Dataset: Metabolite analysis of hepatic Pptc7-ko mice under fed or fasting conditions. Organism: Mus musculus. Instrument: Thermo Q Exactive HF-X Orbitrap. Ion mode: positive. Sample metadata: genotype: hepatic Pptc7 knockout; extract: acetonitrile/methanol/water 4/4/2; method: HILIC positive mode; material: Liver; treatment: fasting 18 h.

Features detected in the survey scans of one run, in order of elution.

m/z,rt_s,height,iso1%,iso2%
508.3753,490,3.9e5,-,-
97.0764,490,3.8e5,-,-
98.0968,490,3.2e5,-,-
120.9663,491,6.5e5,-,-
217.1543,491,6.2e5,-,-
130.0974,491,6.0e5,-,-
780.5499,491,2.3e6,44,-
468.3078,491,1.0e6,26,-
804.5503,491,1.0e6,-,-
828.5506,491,7.7e5,58,-
796.5229,491,4.7e5,-,-
482.3598,492,1.3e6,30,-
504.3417,492,3.6e5,-,-
286.0357,492,3.2e5,-,-
292.0525,492,3.2e5,-,-
210.0498,492,3.2e6,8,-
103.0545,492,6.8e5,-,-
144.0806,492,5.4e5,-,-
300.2891,492,5.0e5,-,-
118.0652,492,4.6e5,-,-
226.0237,492,3.2e5,-,-
132.0841,493,1.6e6,6,-
107.9670,493,9.8e5,-,-
274.2007,493,6.4e5,-,-
172.1329,494,9.0e5,8,-
192.1591,494,7.7e5,-,-
165.1020,494,5.5e5,-,-
204.1050,494,2.6e6,10,5
358.2580,494,2.4e6,21,-
270.0013,494,3.3e5,-,-
360.2737,495,3.0e6,20,-
124.0869,495,1.3e6,7,-
148.9932,495,8.2e5,-,-
570.2816,495,3.6e5,34,-
156.1381,496,3.2e6,10,-
74.0970,496,2.0e6,5,-
156.9540,497,3.6e5,-,-
112.0871,497,7.6e5,-,-
526.3131,497,6.7e5,23,-
209.0917,497,5.3e5,-,-
87.1002,498,6.6e5,-,-
100.1124,498,4.8e5,-,-
117.1023,499,4.3e5,-,-
282.1671,500,2.0e6,13,-
157.1334,500,8.7e5,11,-
170.1285,500,8.1e5,9,-
101.0713,500,9.9e5,-,-
240.1087,500,4.1e5,-,-
262.0905,500,3.2e5,-,-
332.2425,501,3.4e6,20,-
305.1605,501,5.4e5,-,-
85.0765,501,5.2e5,-,-
146.1174,501,4.0e5,-,-
115.0867,502,1.7e6,-,-
156.1130,502,1.1e6,10,-
74.0718,502,9.7e5,-,-
173.1282,503,3.2e6,8,-
293.0779,503,2.0e6,11,-
217.0920,503,1.9e6,12,-
277.1005,503,1.3e6,16,13
258.0685,503,1.1e6,10,-
192.0394,503,1.1e6,-,-
686.4378,503,8.7e5,-,-
255.1185,503,8.6e5,19,14
334.0543,503,7.7e5,13,-
271.0960,503,7.7e5,-,-
329.1417,503,7.7e5,-,-
340.0713,503,7.5e5,-,-
364.1513,503,6.6e5,-,-
405.1277,503,5.5e5,-,-
133.0991,503,5.3e5,-,-
794.5464,503,5.3e5,53,-
342.1693,503,4.8e5,-,-
236.0740,503,3.8e5,-,-
389.1502,503,3.6e5,-,-
386.8662,503,3.2e5,59,-
218.1747,504,3.1e6,13,-
750.5208,504,1.8e6,59,16
74.0718,504,1.6e6,-,-
192.1592,504,1.2e6,9,-
316.2113,504,9.7e5,14,-
502.2791,504,5.8e5,32,-
318.0769,504,3.7e5,19,-
416.0572,504,3.4e5,-,-
304.2113,504,3.4e5,-,-
177.1019,505,2.8e6,11,-
116.1071,505,2.8e6,8,-
200.0736,505,7.7e5,-,-
245.2219,505,4.8e5,-,-
139.0176,505,4.8e5,-,-
623.3479,505,3.8e5,-,-
235.1073,505,3.5e5,-,-
173.0707,505,1.0e6,-,-
112.0871,505,8.9e5,-,-
190.0972,505,8.3e5,-,-
73.0766,506,3.1e5,-,-
199.1563,507,5.0e5,23,-
397.3049,507,4.4e5,21,-
194.1206,507,8.9e5,8,-
162.1486,507,7.4e5,-,-
748.5420,507,5.1e5,61,-
130.1056,507,3.0e5,-,-
148.0247,508,2.2e6,6,11
723.5121,510,8.8e5,-,-
434.3117,510,5.8e5,27,-
179.0347,510,5.7e5,-,-
199.1009,510,4.6e5,-,-
162.0084,510,3.4e5,-,-
180.1492,510,3.3e5,-,-
796.5238,511,6.1e5,61,27
805.5530,511,5.2e5,-,-
832.5813,511,4.1e5,47,-
192.1015,511,4.0e5,-,-
175.1458,512,4.7e5,-,-
112.1122,512,3.1e5,-,-
159.0914,512,1.3e6,9,-
265.1765,512,9.5e5,15,-
249.0605,512,7.1e5,9,-
613.2814,512,5.3e5,35,-
158.0835,512,3.5e5,-,-
304.2111,513,1.9e6,17,-
152.0564,513,1.2e6,-,-
284.0983,513,1.1e6,12,-
268.1513,513,1.0e6,15,-
306.0802,513,5.4e5,-,-
194.1383,513,3.5e5,-,-
168.1492,514,2.5e6,9,-
98.0967,514,1.6e6,9,-
216.1202,514,3.7e5,-,-
253.2381,514,4.9e5,-,-
139.0976,515,1.9e6,-,-
302.1955,515,1.5e6,14,-
87.1002,515,1.4e6,-,-
234.1960,515,1.2e6,20,-
100.0872,515,8.7e5,-,-
113.1075,515,4.8e5,-,-
108.0810,515,4.2e5,-,-
572.3354,515,3.9e5,35,-
271.0958,515,3.6e5,-,-
120.1019,515,1.3e6,-,-
293.0777,515,1.2e6,11,-
277.1003,515,6.4e5,18,-
192.0393,515,5.8e5,-,-
220.1804,515,5.1e5,19,-
114.1027,515,4.3e5,-,-
255.1185,515,3.8e5,-,-
80.0500,515,3.8e5,-,-
69.0704,515,3.4e5,-,-
318.0768,515,3.2e5,-,-
334.0541,516,7.1e5,12,-
416.0571,516,3.4e5,-,-
140.1180,516,3.1e5,-,-
199.0008,517,2.2e6,-,-
199.9987,519,3.0e6,-,-
623.3480,519,8.4e5,31,-
659.4038,520,3.6e5,42,-
621.3323,520,3.9e5,37,-
158.1173,521,1.3e6,9,-
200.9963,521,8.2e5,-,-
597.3326,521,6.6e5,29,-
178.0893,522,3.5e5,-,-
164.0737,522,7.1e5,-,-
189.9696,522,3.9e5,-,-
595.3166,522,3.0e5,32,-
281.9515,523,4.5e5,-,-
430.3155,523,3.7e5,29,-
130.0862,524,7.1e5,-,-
201.0518,524,3.9e5,-,-
555.1969,524,3.7e5,-,-
105.9959,525,3.1e5,-,-
202.1182,526,1.3e6,11,-
189.1343,527,4.3e5,-,-
154.0836,527,5.9e5,-,-
190.1547,527,3.0e5,-,-
187.9984,529,3.7e5,-,-
176.1279,529,3.2e5,-,-
206.0271,529,7.3e5,-,-
207.0781,529,3.9e5,-,-
133.0317,532,1.5e6,6,4
102.0375,532,6.1e5,-,-
254.1358,533,2.1e6,12,-
282.1191,533,1.9e6,15,-
194.0219,533,1.3e6,-,-
225.0290,533,5.3e5,-,-
104.0531,533,4.1e5,-,-
130.0862,533,9.6e5,7,-
223.0578,533,8.9e5,-,-
265.1766,533,4.3e5,-,-
288.0299,533,3.8e5,-,-
288.1800,535,3.1e5,-,-
539.2197,535,4.0e5,22,-
107.9670,536,8.2e5,-,-
162.0758,537,6.0e5,-,-
103.0869,538,1.7e6,4,-
430.3156,538,9.6e5,24,-
124.0869,538,8.6e5,-,-
106.0459,538,3.2e5,-,-
141.9990,540,3.3e5,-,-
206.0771,543,3.4e6,-,-
344.9838,543,3.0e6,9,-
247.0035,543,2.3e6,-,-
172.0941,543,2.3e6,7,-
304.0074,543,1.4e6,9,-
379.9934,543,1.1e6,11,-
166.0833,543,1.1e6,8,-
323.0394,543,1.0e6,-,-
329.0063,543,9.8e5,20,14
426.9868,543,8.5e5,-,-
364.0158,543,8.3e5,-,-
199.0387,543,6.1e5,-,-
502.9728,543,5.5e5,-,-
180.0441,543,3.7e5,-,-
486.9954,543,3.2e5,32,-
307.0619,543,3.1e5,-,-
339.0169,544,1.2e6,-,-
202.1546,544,1.2e6,11,-
180.9780,544,1.1e6,-,-
276.1800,544,1.1e6,19,-
263.0310,544,7.5e5,12,-
404.9924,544,6.3e5,-,-
278.9549,544,5.4e5,-,-
183.0612,544,4.6e5,-,-
162.0135,544,4.3e5,-,-
508.9897,544,3.4e5,-,-
420.9698,544,1.1e6,-,-
185.0210,544,9.4e5,-,-
338.9669,544,7.0e5,13,-
271.9724,544,4.1e5,-,-
360.9577,544,3.7e5,-,-
154.1336,544,3.5e5,-,-
208.0747,545,5.1e5,-,-
128.9535,546,4.6e5,-,-
248.0045,546,3.0e5,-,-
117.1023,546,3.0e5,-,-
178.1435,547,2.5e6,8,-
225.2069,547,6.5e5,15,-
188.1754,548,6.4e5,-,-
148.0966,548,3.5e5,-,-
244.1110,549,4.1e5,-,-
139.0500,549,3.3e5,-,-
265.1112,549,3.0e6,14,4
74.0970,549,1.6e6,7,-
122.0713,549,1.3e6,-,-
144.0475,549,5.2e5,-,-
297.9904,550,1.1e6,-,-
116.1071,550,5.9e5,-,-
157.0970,550,3.7e5,-,-
686.6369,550,3.2e5,-,-
188.1101,550,8.0e5,-,-
145.1081,550,4.2e5,-,-
184.0026,550,3.2e5,-,-
249.0011,550,3.2e5,-,-
140.0015,552,3.1e6,-,-
177.1342,552,3.0e6,-,-
74.0969,552,2.3e6,-,-
241.0490,552,1.5e6,-,-
105.1105,552,1.4e6,-,-
118.0047,552,9.9e5,-,-
274.1640,552,6.6e5,-,-
211.0993,552,6.0e5,-,-
118.1695,552,3.2e6,-,-
118.0022,552,3.0e6,-,-
79.9902,552,8.7e5,-,-
218.1495,552,8.7e5,-,-
140.1753,552,8.1e5,-,-
139.9595,552,7.3e5,-,-
282.0130,552,5.2e5,-,-
828.5479,552,4.2e5,-,-
117.4345,552,3.2e5,-,-
118.7436,552,3.2e5,-,-
443.3333,552,3.0e5,-,-
251.1958,553,1.1e6,-,-
141.0650,553,9.4e5,-,-
282.0793,553,7.6e5,-,-
124.0241,553,6.0e5,-,-
217.1655,553,5.5e5,-,-
396.0242,553,4.4e5,-,-
304.0737,553,4.0e5,-,-
142.0748,553,3.5e5,-,-
456.0454,553,3.0e5,-,-
157.5725,553,6.6e5,-,-
339.1369,553,3.9e5,-,-
364.0817,553,3.5e5,-,-
105.0425,554,3.7e6,-,-
118.4009,554,1.9e6,-,-
117.7724,554,1.9e6,-,-
132.1381,554,6.1e5,-,-
140.4744,554,6.0e5,-,-
139.6630,554,5.8e5,-,-
216.0539,555,3.6e6,9,-
119.0833,555,3.3e6,-,-
298.0567,555,2.7e6,-,-
222.0707,555,1.8e6,-,-
241.1028,555,1.5e6,-,-
273.1204,555,1.4e6,-,-
380.0594,555,1.3e6,-,-
333.1323,555,1.2e6,-,-
279.0622,555,1.1e6,-,-
320.0386,555,7.1e5,-,-
415.1353,555,6.0e5,-,-
258.1440,555,5.7e5,-,-
203.0763,555,5.6e5,-,-
263.0846,555,5.3e5,-,-
244.0527,555,4.8e5,-,-
355.1138,555,4.4e5,-,-
178.0237,555,4.2e5,-,-
358.0650,555,3.5e5,-,-
317.1550,555,3.3e5,-,-
200.0763,555,1.2e6,-,-
159.1125,555,8.0e5,-,-
374.0426,555,5.8e5,-,-
180.0863,555,3.8e5,-,-
431.1005,555,3.6e5,-,-
183.0242,555,3.0e5,-,-
167.0482,556,2.5e6,-,-
780.5499,556,1.3e6,42,-
139.0176,556,1.2e6,-,-
102.0553,556,7.3e5,-,-
402.2843,556,7.2e5,-,-
225.0715,557,6.2e5,-,-
166.0545,557,5.2e5,-,-
97.9916,557,3.0e5,-,-
138.0547,559,1.7e6,-,-
105.1042,560,3.7e6,-,-
104.3678,560,1.4e6,-,-
258.1693,560,4.5e5,-,-
279.0380,560,1.1e6,-,-
263.0606,560,7.2e5,-,-
320.0644,560,6.8e5,-,-
380.2551,560,5.7e5,-,-
160.0366,560,4.1e5,-,-
106.1113,561,2.4e6,-,-
105.1134,561,1.7e6,-,-
104.0878,561,7.7e5,-,-
103.5675,562,3.5e5,-,-
184.0451,562,4.1e5,-,-
104.6512,562,3.0e5,-,-
240.1200,563,9.2e5,-,-
203.0522,563,4.6e5,-,-
200.0226,563,1.3e6,-,-
780.5497,563,9.4e5,57,-
135.1207,564,2.2e6,-,-
104.0398,564,1.5e6,-,-
136.0755,564,1.3e6,-,-
104.3679,564,1.1e6,-,-
103.8475,564,1.0e6,-,-
495.1566,564,5.1e5,-,-
226.0453,564,3.0e5,-,-
165.0541,565,1.0e6,-,-
123.0439,565,4.4e5,-,-
404.9921,565,3.9e5,-,-
231.0001,565,3.0e5,-,-
420.9696,565,7.3e5,-,-
120.9661,565,3.3e5,-,-
104.0511,566,5.8e5,-,-
207.0786,566,4.2e5,-,-
104.1628,567,6.4e5,-,-
400.2684,567,5.0e5,-,-
446.3101,568,3.2e5,-,-
130.0497,568,2.4e6,6,-
172.0601,568,6.8e5,-,-
103.8484,568,5.2e5,-,-
84.0448,568,5.0e5,-,-
260.1487,569,1.8e6,18,-
233.0504,569,1.1e6,-,-
174.0498,569,1.0e6,-,-
171.0761,569,4.7e5,-,-
269.0802,569,4.0e5,-,-
291.0621,569,3.4e5,-,-
84.0812,570,1.9e6,6,-
122.0811,570,1.5e6,-,-
780.5500,572,6.9e5,47,-
104.3688,572,4.5e5,-,-
119.0814,573,6.1e5,-,-
90.0917,573,5.1e5,-,-
128.9534,574,6.4e5,-,-
398.2531,575,3.0e5,-,-
240.0950,575,2.9e6,-,-
262.0770,575,5.4e5,-,-
113.0712,575,3.2e5,-,-
218.1132,576,2.5e6,9,-
201.0866,576,2.4e6,8,-
159.0762,576,9.0e5,-,-
69.0453,576,3.2e5,-,-
107.9669,577,7.3e5,-,-
444.2949,577,4.5e5,23,-
351.0007,577,3.1e5,-,-
160.0367,577,3.1e6,8,-
688.1549,578,3.4e5,31,-
74.0970,579,2.2e6,-,-
69.0452,579,3.2e5,-,-
665.4591,580,3.7e5,-,-
201.1957,580,3.6e5,12,-
374.2530,580,1.1e6,24,-
103.8477,580,3.2e5,-,-
781.5537,580,3.2e5,-,-
225.2069,581,1.1e6,-,-
288.2891,581,4.2e5,-,-
198.0870,582,4.0e6,10,-
455.1255,582,6.2e5,22,-
